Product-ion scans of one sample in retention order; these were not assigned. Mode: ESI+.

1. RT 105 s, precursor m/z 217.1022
strong (>30%): 141.093 144.082 170.066 183.103 217.101
medium (5-30%): 100.080 121.010 127.054 138.014 139.054 145.083 158.081 160.987 179.002 191.103 199.064 204.052 210.100

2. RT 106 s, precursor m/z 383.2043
strong (>30%): 183.100 205.055 221.079 223.094 225.110
medium (5-30%): 116.045 171.061 181.088 197.988 198.047 199.064 205.095 217.070 225.143 229.155 269.086 276.170 321.113

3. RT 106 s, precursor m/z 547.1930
strong (>30%): 188.069 205.094 233.074 337.104 338.110
medium (5-30%): 215.147 232.181 233.108 242.995 249.051 342.183 353.077 355.101 373.124 386.144 427.010 467.653 527.214

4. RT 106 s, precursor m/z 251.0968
strong (>30%): 82.029 105.038 114.032 125.099 163.095 165.066 166.115 167.108 171.066 180.088 186.991 192.052 214.101 220.127 229.104 238.172 247.050 249.089

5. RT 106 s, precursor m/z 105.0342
strong (>30%): 77.040 105.033

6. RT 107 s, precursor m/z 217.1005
strong (>30%): 144.080 217.102
medium (5-30%): 99.042 106.041 111.079 112.986 138.058 145.086 155.105 158.059 161.060 168.068 172.108 178.074 180.080 183.103 195.078 197.011

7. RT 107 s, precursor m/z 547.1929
strong (>30%): 337.101
medium (5-30%): 105.028 124.085 136.040 188.073 205.101 215.059 227.155 233.080 267.049 290.029 323.076 332.086 338.110 339.061 365.149 368.145 401.164

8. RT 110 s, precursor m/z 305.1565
strong (>30%): 137.062 145.084 245.071 305.156
medium (5-30%): 116.080 126.040 159.116 160.994 176.003 192.088 199.067 226.093 227.174 263.084 287.158 289.268 297.097 303.100

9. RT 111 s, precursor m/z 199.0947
strong (>30%): 171.085 179.082 199.093
medium (5-30%): 101.065 121.068 126.042 137.035 153.092 167.059 169.051 172.050 177.982 178.063 180.095 181.088 186.093 187.081 192.087

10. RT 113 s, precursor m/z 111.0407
strong (>30%): 88.024 96.011 97.029
medium (5-30%): 82.015 87.004 90.010 91.026 93.067 99.011 100.032

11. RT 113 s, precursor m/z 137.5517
strong (>30%): 78.949 91.060 96.964 108.998 109.066 110.962 116.030 116.964 117.036 118.056 120.971 121.039 121.072 122.012 123.079 124.052

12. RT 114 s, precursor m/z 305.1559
strong (>30%): 137.059 199.067 240.085 305.153
medium (5-30%): 105.033 137.016 138.066 152.046 157.974 161.995 193.076 215.059 218.091 238.074 243.017 261.178 264.996 293.909

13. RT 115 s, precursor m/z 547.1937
strong (>30%): 337.106 338.106
medium (5-30%): 89.043 191.034 261.072 276.039 283.089 291.110 301.086 311.034 312.072 314.165 334.151 387.141 389.068 408.065 526.991 527.133

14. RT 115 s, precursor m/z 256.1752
strong (>30%): 89.058 239.152
medium (5-30%): 105.032 111.044 117.093 125.022 136.024 163.076 179.081 192.050 195.042 202.061 211.055 212.023 217.114 221.078 240.137 248.077

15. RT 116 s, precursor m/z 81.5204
strong (>30%): 79.018

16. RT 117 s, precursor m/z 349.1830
strong (>30%): 185.080 186.086 349.184
medium (5-30%): 97.064 105.037 132.079 143.109 151.096 153.055 154.062 160.997 170.062 176.056 183.113 197.086 219.050 247.104 281.046

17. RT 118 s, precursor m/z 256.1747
strong (>30%): 105.034 163.076 177.111 235.108 239.150
medium (5-30%): 91.866 106.042 123.057 133.085 157.108 163.097 175.118 193.127 201.063 207.076 220.003 233.073 239.195

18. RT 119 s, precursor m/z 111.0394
strong (>30%): 79.020 83.048 88.024 92.053 99.015
medium (5-30%): 90.967

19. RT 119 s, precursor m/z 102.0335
strong (>30%): 79.016 88.024 97.028
medium (5-30%): 100.033 102.031

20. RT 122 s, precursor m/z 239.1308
strong (>30%): 133.086 163.076
medium (5-30%): 89.059 105.034 117.091 121.038 126.093 134.090 162.996 169.052 173.048 181.080 183.167 192.069 203.122 223.075 228.100 231.113

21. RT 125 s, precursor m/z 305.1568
strong (>30%): 305.157
medium (5-30%): 111.071 126.044 132.104 137.061 195.042 197.030 202.145 216.075 224.032 235.103 245.068 249.098 259.116 260.150 265.025 275.072 303.169

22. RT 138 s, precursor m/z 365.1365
strong (>30%): 347.169 365.139
medium (5-30%): 137.056 157.142 183.140 191.066 209.043 231.121 233.136 243.132 251.158 259.064 261.101 281.148 349.131 353.934 359.258 363.162

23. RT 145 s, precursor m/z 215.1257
strong (>30%): 81.069 98.071 151.074 157.083 163.076 179.072 179.105 194.082 197.118 215.125
medium (5-30%): 100.036 126.069 141.053 141.092 150.064 181.084 181.130 196.127

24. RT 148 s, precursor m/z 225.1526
strong (>30%): 97.068 105.033 109.104 123.118 130.085 140.047 141.054 143.127 147.115 153.087 155.068 161.095 166.058 167.068 167.107 181.050 205.079 207.147

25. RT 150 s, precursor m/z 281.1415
strong (>30%): 281.145
medium (5-30%): 99.047 121.061 139.049 149.074 149.098 153.072 153.092 168.050 181.090 199.058 212.094 215.080 249.136 250.072 259.021 265.143 276.971

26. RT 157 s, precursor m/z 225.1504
strong (>30%): 99.042 121.098 123.084 125.093 147.114 151.115 159.967 161.135 165.093 165.132 168.078 183.078 207.143 225.154
medium (5-30%): 110.067 153.099 162.101 206.112

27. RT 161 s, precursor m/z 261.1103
strong (>30%): 261.110
medium (5-30%): 105.032 109.065 153.089 154.125 171.795 172.115 172.125 173.137 206.984 207.141 209.077 209.154 215.138 220.050 223.999 240.100 245.142

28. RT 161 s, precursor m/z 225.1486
strong (>30%): 80.063 97.065 97.079 121.099 123.123 125.095 127.073 143.106 149.093 153.093 161.139 167.046 183.077 183.101 205.106 207.140 208.146 209.117

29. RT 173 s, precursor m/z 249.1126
strong (>30%): 249.114
medium (5-30%): 120.065 133.104 140.117 145.049 152.141 176.103 190.107 191.067 195.134 199.078 203.147 204.082 207.105 210.146 213.114 221.079 231.108

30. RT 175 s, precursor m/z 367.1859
strong (>30%): 365.138 367.186
medium (5-30%): 85.064 99.044 121.038 139.050 140.056 173.125 182.079 209.076 239.032 271.116 331.169 336.164 344.025 349.175 349.219 365.207

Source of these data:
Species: Homo sapiens
Instrument: maXis (Bruker Daltonics maXis series)
Preparation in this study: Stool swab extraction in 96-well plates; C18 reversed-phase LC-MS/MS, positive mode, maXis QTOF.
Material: human stool
Data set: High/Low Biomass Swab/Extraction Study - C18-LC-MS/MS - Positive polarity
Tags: HighBiomass, LowBiomass
